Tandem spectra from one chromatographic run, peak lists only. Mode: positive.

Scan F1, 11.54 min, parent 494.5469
m/z	height
139.0688	4793
158.9633	5702
175.0282	3883
179.1064	3883
226.9432	9999
227.9637	3636
358.1601	4051
397.9685	6034
433.3040	1818
454.3159	3965
489.9814	1488
490.4749	2149
490.5895	1570
491.8686	1818
492.5530	4875

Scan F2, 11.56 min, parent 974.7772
m/z	height
158.9636	2403
209.0756	1572
226.9510	5043
270.9788	1958
294.9322	1572
326.2829	1692
354.2282	1661
361.3240	2285
362.9247	9999
363.9282	1603
430.9126	9169
431.9094	1929
433.9182	1632
498.8972	6259
500.8878	1721
515.8752	1543
528.9068	1514
566.8867	7831
566.9471	1692
567.9007	1514
634.8669	5546
635.8752	1454
659.4161	1514
702.8652	3591
703.8701	1988
770.8498	1721
773.5535	1483
897.7980	1632

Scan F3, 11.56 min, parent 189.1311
m/z	height
93.0704	1236
106.9169	1184
107.0713	1684
120.0820	1421
121.0939	1316
134.0959	9999
135.0974	5288
145.0726	1131
148.1051	1289
149.1174	3737
150.1255	1289
160.1022	1316
161.1046	500
173.0987	421
173.1170	1316
174.1170	1473
174.1450	1053
174.9759	447
175.1391	1368

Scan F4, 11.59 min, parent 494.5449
m/z	height
158.9649	7536
159.1216	3149
200.9509	8768
216.9222	5207
226.9599	9999
231.9013	4931
243.2814	6577
248.1260	7536
289.0623	5068
291.2251	4931
337.2071	6163
356.8921	4931
357.0876	7672
439.2739	4931
490.4317	2877
491.3047	8359
491.5077	6986

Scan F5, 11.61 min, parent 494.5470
m/z	height
158.9636	9999
162.0547	6278
162.9401	5582
200.9425	3721
216.9223	6395
218.9672	3489
226.9534	6630
267.0805	7791
270.3134	3024
281.9370	1977
305.2399	1861
309.2446	3721
358.2508	4534
364.1930	5347
372.1395	6860
427.1953	3139
475.3098	4534

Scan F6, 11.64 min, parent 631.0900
m/z	height
90.9749	707
158.9647	1485
202.9955	554
226.9517	9999
226.9921	672
232.0859	531
241.9791	696
243.8992	531
246.9108	578
292.9492	707
294.9380	1462
295.8894	554
295.9305	601
298.9200	613
336.9217	601
352.8938	601
362.9332	1379
363.9380	578
420.8889	790
425.1444	660
430.9267	849
431.9050	519
449.2990	590
561.4948	531
562.4775	578
598.3904	778
615.5706	519
629.5387	731

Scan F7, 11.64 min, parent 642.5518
m/z	height
129.9895	3974
197.9825	3228
200.9594	4471
226.9512	9999
232.8931	3416
242.9211	2049
243.9365	3540
262.2527	2608
265.9656	4906
294.9351	2235
304.9752	2920
309.9795	3478
311.2878	4659
336.9356	3105
372.1772	2670
405.3070	2794
430.9073	3478
439.1524	2608
447.8986	3167
514.8581	2981
552.3753	2981
568.5258	2235
569.0526	2049
575.5323	2732
622.5176	4659
639.4091	3043
640.3959	2920
640.5240	2608

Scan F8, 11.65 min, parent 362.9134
m/z	height
90.9777	4785
148.1170	1203
158.9648	9999
161.1361	1016
161.2044	561
217.0715	508
228.0411	1336
230.0627	2620
231.0563	1016
232.0649	1738
240.0586	1577
244.1355	802
258.0989	1658
305.1248	1257
307.1514	962
358.8118	481
361.2285	909

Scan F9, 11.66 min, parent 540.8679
m/z	height
112.9940	2035
135.0050	1105
136.0034	1599
158.9657	2937
200.8604	1483
200.9555	9999
221.9870	1889
226.9533	4331
231.0261	2035
243.9397	1075
261.1324	959
265.9677	2646
267.9623	1570
269.2278	930
283.2950	785
294.9454	1802
302.1458	1686
302.3258	1454
310.1723	1454
336.9291	1337
339.1832	1221
366.9169	1192
367.1647	1395
463.2208	930
481.3112	1656
507.7884	1860
521.5450	2064
538.2523	1511

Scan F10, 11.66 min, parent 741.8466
m/z	height
129.9861	2641
158.9633	1478
200.9517	3711
201.2329	1792
203.8130	1918
226.9510	4873
242.9287	1761
265.9585	9999
268.9307	1540
301.1953	1572
306.9561	1981
310.9228	1572
320.2669	1604
336.9254	7861
337.9351	1540
362.9244	5156
379.9141	1855
383.3052	2013
404.9157	2829
428.9612	1636
430.9069	6039
431.9147	2358
437.8606	1636
447.9140	2043
599.8568	1540
603.4321	1604
647.9170	1981
739.4598	1540

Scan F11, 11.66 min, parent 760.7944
m/z	height
129.9838	1742
147.0025	1871
149.0146	1516
158.9608	5126
184.0667	1548
200.9523	1742
216.9224	2871
218.9227	1936
226.9545	9999
268.9503	1548
294.9338	3161
352.8974	2612
362.9229	3484
365.7132	1516
404.9213	2710
430.9201	1774
432.9397	1516
437.1862	2129
489.9201	1612
494.2997	1838
494.5785	1871
522.5864	1612
553.8920	2193
609.8796	1677
635.0737	2129
676.8702	1581
696.5783	1612
758.5992	1677

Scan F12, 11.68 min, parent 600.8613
m/z	height
90.9783	1376
153.0492	1048
158.9618	3144
173.0599	1026
178.9767	1070
200.9515	2184
226.9503	9999
230.9220	1222
245.0774	917
260.9863	983
275.1528	1092
294.9289	1005
305.2414	1092
329.2406	961
346.2737	1092
352.9007	939
362.9294	2118
398.8721	873
413.2243	1288
430.9143	1659
431.3364	961
434.8858	961
437.8750	1157
463.2226	1048
464.3755	983
553.2476	895
597.5990	1005
598.3928	1179

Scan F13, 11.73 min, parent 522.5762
m/z	height
135.1035	2878
159.9675	2958
182.9036	4558
183.0624	4317
226.9499	2958
249.9362	2878
269.9383	2639
277.9622	3520
281.2768	3039
293.9189	3199
360.0242	1840
391.1979	4558
395.2350	2958
456.2664	4080
520.2788	1999
520.5813	9999

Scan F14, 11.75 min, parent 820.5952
m/z	height
158.9640	7696
166.0939	2848
216.9266	3938
226.9526	5880
242.9259	4242
257.2157	3758
265.9576	3577
304.0635	3577
318.2381	3090
366.9108	2969
409.0676	2969
410.8567	2969
423.8749	3454
430.9847	3151
469.9197	2909
529.0451	3030
579.2973	5999
591.5012	4483
592.4941	9999
593.5237	2848
646.5814	2969
688.4303	3272
688.4720	3030
705.6218	3696
726.4972	3151
731.8120	2969
802.8311	2909
818.5986	4667

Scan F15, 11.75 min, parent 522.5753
m/z	height
132.9884	2295
134.9972	1967
158.9599	1858
159.9701	3169
181.1932	2568
193.1140	3061
226.9495	9999
227.9555	2241
231.0972	1421
249.9364	1748
250.1692	3005
256.9636	2185
265.9543	2787
268.9388	2185
270.3048	2021
272.3241	2895
293.2133	1804
320.2578	1584
337.9324	1366
342.8673	2295
381.1007	2514
404.8921	2458
476.8781	2841
520.3018	2241

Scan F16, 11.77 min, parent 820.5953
m/z	height
169.0517	3313
185.0744	3247
194.0835	3766
226.9508	9999
265.9581	5521
296.1450	3052
339.2917	3052
349.2839	4416
353.9037	3572
371.0823	4093
377.3073	3766
397.2326	3961
409.0764	3832
431.9115	4093
512.9206	3766
579.2837	3377
581.2639	3313
591.4999	7081
592.5078	5194
666.8290	3247
685.4503	3313
758.7056	3183
765.5677	3572
786.7080	3377
817.5172	4416
817.5916	3766
818.2153	3572
818.5031	4027

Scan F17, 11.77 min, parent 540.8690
m/z	height
120.9892	1348
129.9903	1373
158.9632	1943
192.1835	984
200.9516	9999
226.9541	2253
228.9475	1581
265.9606	3444
268.9622	1503
336.9276	3757
338.9508	1191
339.0095	1088
339.0351	1554
362.9221	1761
372.1527	1373
380.9227	1114
388.9427	1218
391.3248	1218
401.9468	1295
404.8168	1036
404.9048	958
429.9409	1295
472.9020	1114
473.9153	958
475.1335	1114
475.3895	933
520.5389	1114
538.4447	1088

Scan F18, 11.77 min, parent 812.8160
m/z	height
150.1257	9999
151.1270	1511
158.9627	1385
226.9533	4079
242.9233	1688
265.9577	1864
294.9361	2544
333.9534	1108
336.9228	1814
362.9191	2267
393.2642	1738
402.9370	1083
404.9082	1335
430.9071	1814
469.9191	1284
470.9176	1133
472.8999	2671
523.5809	1335
528.0395	1461
537.9089	1712
540.8930	4079
541.8990	1461
566.8927	1435
608.8680	1864
610.9279	1637
650.8811	1158
676.8608	1234
810.5538	1435

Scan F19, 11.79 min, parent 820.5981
m/z	height
115.0376	2769
158.9599	2394
200.9607	3097
226.9488	9999
246.0658	2206
362.9248	3425
399.2455	3097
415.9552	2440
435.1802	2394
445.9784	2253
447.9096	2675
464.9157	2769
465.2333	3004
498.9054	2299
566.9008	2723
570.8580	3238
570.8784	2206
570.8865	3191
579.2844	3614
591.4933	5913
592.5008	6571
593.5382	2299
668.8285	2628
676.5193	2346
685.4331	2487
816.6888	2346
817.5289	3145
818.5168	4035

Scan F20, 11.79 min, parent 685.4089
m/z	height
158.9613	9999
200.9523	8841
226.9563	9562
242.9166	6518
265.9630	6666
336.9234	7245
349.2684	7393
350.2026	5797
352.8930	6518
378.8972	5215
379.9089	7972
395.8884	5652
428.2293	8114
432.2086	5652
469.9154	5797
470.9168	7535
504.8924	5797
515.2073	5508
523.6073	9420
529.0268	8983
537.9028	7535
556.9091	6087
568.4608	5215
614.5157	5939
619.5234	5939
683.3953	5360
683.4578	9272
683.6867	7245

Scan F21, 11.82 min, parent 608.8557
m/z	height
106.9520	1191
129.9865	926
132.9861	832
134.9995	1891
140.9603	813
158.9633	1720
161.9699	945
197.0723	1172
197.9757	775
200.9514	9999
201.0566	794
201.9578	964
205.0894	889
226.9508	2457
227.9495	813
238.0405	945
239.9634	1210
265.9674	983
266.9679	1001
268.9290	908
270.9722	813
279.1149	813
336.9219	1550
363.1541	926
491.3453	1153
496.3296	1020
605.4177	908
606.9269	832

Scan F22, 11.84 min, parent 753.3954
m/z	height
94.0655	704
141.0591	782
158.9696	795
226.9511	3962
265.9554	939
325.0793	678
326.9118	678
336.9247	808
362.2774	639
362.9272	1356
363.9270	704
523.4507	756
547.3722	639
608.8608	639
685.4289	9999
686.4371	7572
686.5182	626
687.4412	951
687.5345	665
688.4586	1095
689.4310	900
702.8415	717
709.3754	1512
710.3742	1186
711.3584	1225
712.3885	847
726.4626	652
751.4720	730

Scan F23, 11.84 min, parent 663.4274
m/z	height
129.9871	1001
158.9697	1421
200.9488	1529
226.9490	4772
227.9488	911
235.1744	838
259.0598	838
265.9600	1238
294.9480	947
309.2727	838
352.8881	838
362.9220	1457
416.8554	929
420.8836	892
421.8805	1001
422.9194	874
436.2838	820
495.2674	6684
496.2693	1439
551.3236	9999
552.3370	1529
553.3278	1093
554.3318	929
556.8978	929
595.3752	1129
607.3828	6591
608.3887	2988
609.3937	1584

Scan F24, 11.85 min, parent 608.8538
m/z	height
129.9838	1088
135.0037	1399
158.9639	4248
200.9498	9999
202.9483	1191
226.9480	4196
227.1952	1348
239.1248	1088
242.9217	1166
243.9436	1373
249.1087	1373
265.9557	1166
268.9608	1477
269.9507	1399
299.0514	1114
310.9339	907
315.1805	1243
321.2048	1036
329.9956	984
336.9288	1140
337.9203	1218
430.9063	1348
472.7784	1062
483.3784	1140
499.8635	1088
503.2955	1450
540.3455	1269
542.2717	1581

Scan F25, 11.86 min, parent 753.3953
m/z	height
158.9631	1028
197.0714	833
200.9554	677
216.9230	690
226.9495	1302
227.9545	612
259.9089	781
265.9596	859
294.9459	677
311.9239	586
362.9224	651
379.8955	677
393.2853	794
469.2274	573
551.8925	599
608.8643	1016
624.8669	599
639.4526	833
685.4334	9999
686.4279	7436
687.4447	1693
703.4462	599
709.3594	833
709.5465	573
710.3901	755
712.3630	729
712.4227	586
728.4529	586

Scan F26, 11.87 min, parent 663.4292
m/z	height
158.9612	1589
167.0640	1187
173.0511	1106
226.9485	2656
236.9291	945
258.9217	1348
265.9606	965
294.9377	965
362.9193	1127
397.2935	905
401.9322	965
412.9510	1046
430.9146	1227
439.2017	2434
440.2036	905
489.3995	1066
495.2643	6601
496.2651	2917
497.2575	905
548.8344	1288
551.3272	9999
552.3336	3117
552.5238	945
607.1006	1267
607.2526	905
607.3861	8310
608.3948	1810
661.4737	1006

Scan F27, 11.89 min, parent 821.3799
m/z	height
158.9642	2900
161.1077	1521
184.0817	1747
226.9519	2057
265.9737	1915
268.0974	1493
287.9920	1465
294.9403	1465
298.0344	1295
332.1149	1380
354.8921	1577
362.9218	2986
430.9254	2337
447.9094	1577
469.9270	1380
506.2525	1803
617.4049	1577
685.4309	9999
686.4351	3999
686.5098	1324
687.4443	1549
687.5792	1295
718.5743	1493
751.5343	1549
752.4348	1295
778.5610	1380
819.4789	1747
819.5917	1691

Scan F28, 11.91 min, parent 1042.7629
m/z	height
158.9625	1920
226.9510	7348
294.9462	3642
322.9662	1622
339.1292	1755
362.9264	5366
363.9315	2119
430.9113	9999
431.9018	1987
498.8980	4404
527.0686	1854
566.8806	7250
567.8902	2815
575.4564	1655
608.8445	1788
618.2748	1556
622.3045	1589
634.8757	7382
637.1116	1622
652.1539	1821
685.4056	1556
697.5765	1556
702.8600	5795
703.8677	1622
770.8557	3608
771.8430	1821
838.8505	2846
919.8162	1821

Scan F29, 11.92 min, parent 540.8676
m/z	height
106.9498	1276
129.9864	2080
130.1326	671
130.9922	1208
132.9861	1677
134.9993	3154
158.9631	3154
198.9539	1711
200.9502	9999
213.9322	1811
226.9483	2551
227.9642	1611
228.0423	806
265.9572	1141
268.9613	1477
278.1279	1208
282.2694	2517
283.2850	1846
293.1651	839
294.9432	1074
298.9108	1778
303.2134	1611
310.9274	3020
404.9115	906
407.1492	1711
466.8609	1376
539.3454	1577

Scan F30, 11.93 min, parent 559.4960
m/z	height
148.0382	2334
158.9598	6400
200.9531	7470
216.9244	6999
217.9266	3000
218.9106	4668
226.7965	3534
226.9500	9999
227.9489	2866
243.9468	3067
270.9196	2267
278.1076	3534
285.1109	2866
285.1747	2533
288.2784	2133
288.9648	3534
319.2178	2933
333.1740	3267
354.8837	4000
357.1480	2200
359.1215	3735
421.2433	3200
434.8968	3334
486.4771	2734
492.4122	4000
493.2162	4735
520.2867	2401
535.4440	2334

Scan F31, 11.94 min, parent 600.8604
m/z	height
158.9633	3593
169.1234	915
226.9472	9999
242.9301	1495
249.1434	848
260.0121	1205
294.9417	1138
326.8940	1049
326.9912	1428
332.9125	1161
336.9261	960
361.1648	893
362.9211	4174
362.9939	1384
364.9226	1250
394.9019	915
396.8897	960
430.9107	5805
443.2327	1250
462.8741	1005
487.4169	1138
498.8907	1339
499.9172	1183
533.4288	1027
533.8472	1673
566.8579	1005
566.8907	1562
598.2733	870

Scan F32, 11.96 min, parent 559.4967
m/z	height
140.9551	5341
158.9610	3399
200.9541	5920
217.1252	5243
218.9193	9999
222.1183	3884
226.9526	9225
228.1231	1942
230.9180	4564
243.9405	5048
298.9206	4271
350.2163	5341
352.9030	4176
359.2533	1748
362.9330	3689
366.1476	4466
432.1616	6408
434.8674	4368
446.3300	2815
473.3758	2233
512.8187	2913
517.2540	3399
530.0234	4176
532.9597	6310
552.2299	2428
553.8774	3204
556.3672	2233
557.4897	3591

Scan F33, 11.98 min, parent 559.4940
m/z	height
150.9776	3839
158.9614	9999
162.9409	3750
173.0696	5000
200.9544	4287
216.9192	7858
218.9118	5179
226.9506	8216
228.9564	3839
270.9652	2858
281.9406	4108
289.0356	4197
332.0922	4910
352.8932	4287
354.8947	3125
357.1328	5000
379.1748	5089
406.8835	2858
419.3458	2858
420.8755	4910
462.8267	3573
502.8625	3035
513.3777	3035
516.5074	3035
518.4315	4645
535.3837	5447
553.6339	2858
557.4568	3839

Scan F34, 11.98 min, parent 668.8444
m/z	height
158.9622	3842
163.0349	1280
218.9236	1362
226.9500	9999
226.9823	1199
227.2102	1280
227.9538	1716
228.9489	1389
242.9220	1444
276.9338	1608
294.9357	3488
325.0111	1335
362.9221	5532
363.9215	2043
369.3419	1307
393.9175	1471
421.2593	1417
430.9182	3105
431.9187	1662
473.3022	1199
535.4758	1716
547.1068	1335
567.8851	1226
599.4954	1254
601.5925	2016
634.8555	1608
634.8958	1335
650.5934	1335

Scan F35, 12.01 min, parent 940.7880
m/z	height
158.9617	3549
216.9150	1706
226.9466	9999
227.9648	2252
242.9199	1604
266.1786	1604
275.1231	1570
283.0323	1604
294.9609	2082
362.9225	2082
362.9479	2389
430.9066	3549
431.9152	1809
469.9460	1911
532.8931	1741
554.9059	1877
566.8874	2389
597.8715	1501
608.9050	1946
634.8720	3037
635.8615	1672
696.5641	1843
734.8414	1809
759.1599	1501
770.8182	1672
771.8464	1535
863.4246	1570
912.9686	1638

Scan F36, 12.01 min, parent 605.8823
m/z	height
125.0215	1328
129.9874	2162
151.0981	1094
158.9628	1562
195.1300	1094
197.9758	1510
198.9740	1120
200.9515	9062
226.9499	9999
233.9135	1380
242.9128	1666
262.2546	1198
265.9603	3464
270.9762	1797
285.9998	1380
321.2490	1198
336.9239	2968
361.2607	1822
362.9214	1172
401.9544	1354
406.0546	1276
471.3578	1120
478.9495	1510
539.0024	1276
559.4062	1120
586.4907	1380
602.5623	1276
603.4717	1302

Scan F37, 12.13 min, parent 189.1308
m/z	height
118.0627	1341
133.0710	1254
134.0958	9999
135.1033	1691
136.0955	641
142.9592	1166
146.0814	2127
148.1115	2362
148.9456	1078
149.1179	5102
150.1223	1749
158.0954	1575
159.0954	1108
160.1132	1312
172.1133	1137
173.1054	1487
174.1315	1720

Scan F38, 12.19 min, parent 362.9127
m/z	height
90.9789	1479
108.9832	575
149.1237	1123
158.9648	9999
159.9659	1397
200.9532	1315
217.0244	1342
220.1137	1178
226.9513	3643
227.9476	1452
230.0556	1123
231.0651	767
232.0622	959
234.7889	575
235.1824	1452
241.0448	767
242.0470	986
262.7523	1369
274.1381	1178
301.1707	1287
307.1894	1178
320.1454	1095
344.2560	1095
347.1496	1369
349.1809	1095
358.7962	548
360.3662	1178

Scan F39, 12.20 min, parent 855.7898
m/z	height
158.9579	1145
159.9760	1005
226.9523	9999
265.9751	1098
294.9465	1472
307.1684	1098
336.9287	2406
362.9256	3669
379.9341	1168
392.9576	1191
401.3099	1098
420.8748	958
430.9085	2103
447.9109	2617
469.9451	1215
476.0160	981
498.8889	1822
541.8818	1028
567.8801	1168
575.4792	1052
583.8809	1612
608.8701	1052
608.9074	1121
667.8336	1028
668.8626	1426
718.8448	1332
723.5213	1262
814.4592	1028

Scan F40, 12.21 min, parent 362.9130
m/z	height
90.9754	1906
122.0987	1584
133.0659	1554
158.9627	9999
159.9720	469
167.8368	733
226.9510	4811
230.0585	3929
231.0631	1437
232.0563	3872
240.0458	1056
249.1495	1290
303.1781	1056
349.1518	1584
358.0245	528

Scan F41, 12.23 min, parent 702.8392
m/z	height
137.8675	235
158.9641	1935
226.9494	9999
227.9530	727
294.9364	1019
310.9619	242
362.9241	2156
363.9306	271
430.9113	1080
431.9158	296
437.8814	207
523.1411	207
566.8784	356

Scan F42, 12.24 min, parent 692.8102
m/z	height
129.9848	1661
158.9631	1501
200.9501	1438
216.9247	1693
218.9118	1565
226.9509	9999
230.9257	1693
239.1155	1885
243.9218	1565
273.1777	1565
282.9574	2076
286.9080	1629
294.9665	1821
352.8925	3610
354.8965	1821
362.9250	3098
401.9385	1565
404.9201	3930
420.8917	1598
422.8784	1406
430.9130	1501
431.9175	1501
434.8840	1406
440.3419	1661
522.6041	1693
541.4701	1406
622.4572	1598
645.4107	1501

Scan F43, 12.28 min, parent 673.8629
m/z	height
90.9800	1565
156.9512	1599
158.9598	1531
175.9541	1531
197.9671	1734
200.9504	9862
216.9234	1734
226.9471	9999
230.9216	1700
242.2499	1871
242.9221	1632
265.9586	9828
266.9624	1871
268.9439	2279
296.9564	2109
298.9076	1769
309.2000	1565
333.9525	1803
336.9278	4729
362.9185	3332
401.9404	2380
404.9164	1666
431.9227	2007
437.1748	1803
491.3272	1700
555.4863	2176
618.8889	1769
671.6357	1599

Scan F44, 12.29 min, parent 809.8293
m/z	height
150.1281	5751
151.1297	1781
158.9657	1656
160.9708	1999
200.9540	2250
216.9234	1687
226.9505	9999
243.9224	1500
243.9442	1843
265.9612	6845
294.9398	2468
296.9393	1781
333.9488	1656
362.9271	5219
366.8990	1843
369.8900	1594
381.0615	1843
401.9344	2219
404.9121	2406
441.9272	1625
447.9386	1562
458.2281	1719
472.9033	2031
500.9242	1875
652.3525	1781
740.5844	1625
745.6042	1907
770.8580	1562

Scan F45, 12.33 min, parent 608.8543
m/z	height
200.9531	4165
201.9648	1594
226.9524	4292
227.9510	1131
228.9647	1413
265.9670	4448
265.9982	1182
266.9599	1774
268.9471	1337
276.9266	1208
299.0887	1157
327.2245	1337
336.9251	9999
337.9430	1543
362.9282	2005
366.8903	1105
379.9075	1388
401.9359	1157
403.9421	1388
404.9113	3779
441.2530	1671
453.2945	1285
472.9126	1362
514.8719	1208
540.8875	2364
541.4523	1543
575.3798	1388
606.4749	1362

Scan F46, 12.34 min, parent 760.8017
m/z	height
129.9906	1695
200.9536	1799
216.9267	3252
218.9198	1903
226.9507	9999
230.9324	1626
239.0933	2180
265.9626	2595
345.1285	2110
352.8965	3322
362.9299	5122
363.2778	1937
381.2935	2007
391.3291	1626
409.1507	2007
420.8861	3078
430.9149	4152
472.8912	1695
488.8699	2629
494.2246	1833
540.9074	2422
591.4686	1833
608.8907	1869
689.3958	1661
690.5459	1695
691.5975	2076
694.5525	1765
701.6195	1626

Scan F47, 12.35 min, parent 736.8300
m/z	height
150.1298	1272
158.9654	3381
198.9673	1473
226.9486	9999
260.8728	2312
265.9633	1705
294.9359	1734
338.1111	1416
339.2649	1416
362.9315	6039
363.9468	1763
381.2908	1734
395.8842	1849
423.3136	1561
430.9163	4711
431.2656	1821
450.3304	1272
462.8796	1589
485.9169	1243
497.3457	1503
506.3873	1387
535.3721	1300
566.8928	1329
625.8860	1676
634.8868	3352
651.4192	1272
703.9113	2052
734.5109	1676

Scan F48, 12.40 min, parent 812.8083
m/z	height
150.1284	9999
158.9639	4812
226.9561	8969
265.9648	2920
294.9406	2406
336.9234	3059
362.9266	4365
402.9281	1821
405.9312	1959
430.9118	4399
469.9299	2302
472.9152	3642
498.9081	2544
537.8923	1615
537.9296	2510
540.8930	2027
541.9219	1787
566.8935	2510
569.3682	1649
582.8481	1649
582.8817	2027
608.8713	1855
609.8814	1821
651.8691	1719
702.8459	2130
719.8763	1821
759.5175	1753
810.5964	2851

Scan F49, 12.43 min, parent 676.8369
m/z	height
106.9509	1833
200.9519	3010
226.9501	7748
265.9662	3772
268.9443	3044
269.9505	2180
284.9864	2214
294.9460	2248
311.9420	2110
316.1778	2076
323.1483	2422
336.9275	9999
336.9627	2248
337.9336	4289
401.9404	3632
404.9200	5156
406.9444	1661
430.9115	2457
431.9195	1972
432.9174	1903
446.8904	1903
472.9032	3493
515.9053	1765
540.8842	1903
566.8885	1903
582.8569	1765
644.8926	2041
673.4639	3217

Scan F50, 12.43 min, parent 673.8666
m/z	height
151.1262	1510
158.9647	1752
176.9338	1186
197.9723	1267
200.9521	6874
226.9518	6440
232.8982	1240
239.9592	1294
242.9217	1401
243.9402	3610
265.9637	9999
283.2654	1321
294.9416	1482
307.2113	1698
310.9340	1213
333.9466	1401
336.9303	1752
363.0055	1455
363.1875	1374
367.9019	1671
373.9425	1510
383.9648	1267
401.9354	1294
403.2073	1348
405.3481	1590
540.8926	1267
592.8500	1482
599.4828	1482

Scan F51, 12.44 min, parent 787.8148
m/z	height
129.9886	3195
158.9647	2396
196.2199	1789
221.0810	1853
226.9509	9999
232.0622	1693
283.1449	1725
294.9460	3291
295.9449	1789
309.2098	1981
336.9225	1725
375.9464	1949
379.9131	2428
381.1738	1789
394.8905	1598
430.9168	2651
431.1371	1821
447.9041	2844
448.9500	1789
462.8792	1916
463.2860	1565
469.9140	2013
472.8921	1533
498.9220	2556
605.8979	1885
732.4858	1693
784.5543	1693
785.5525	2876

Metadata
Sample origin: Acropora yongei
Acquired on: maXis
Preparation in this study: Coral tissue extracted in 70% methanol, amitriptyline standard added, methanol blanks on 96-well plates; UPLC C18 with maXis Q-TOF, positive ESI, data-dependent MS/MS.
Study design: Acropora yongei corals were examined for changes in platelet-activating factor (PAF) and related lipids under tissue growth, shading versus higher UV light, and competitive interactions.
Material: coral tissue extract
Extract: 70% methanol
Method: C18 UPLC, positive ESI, maXis Q-TOF
Project: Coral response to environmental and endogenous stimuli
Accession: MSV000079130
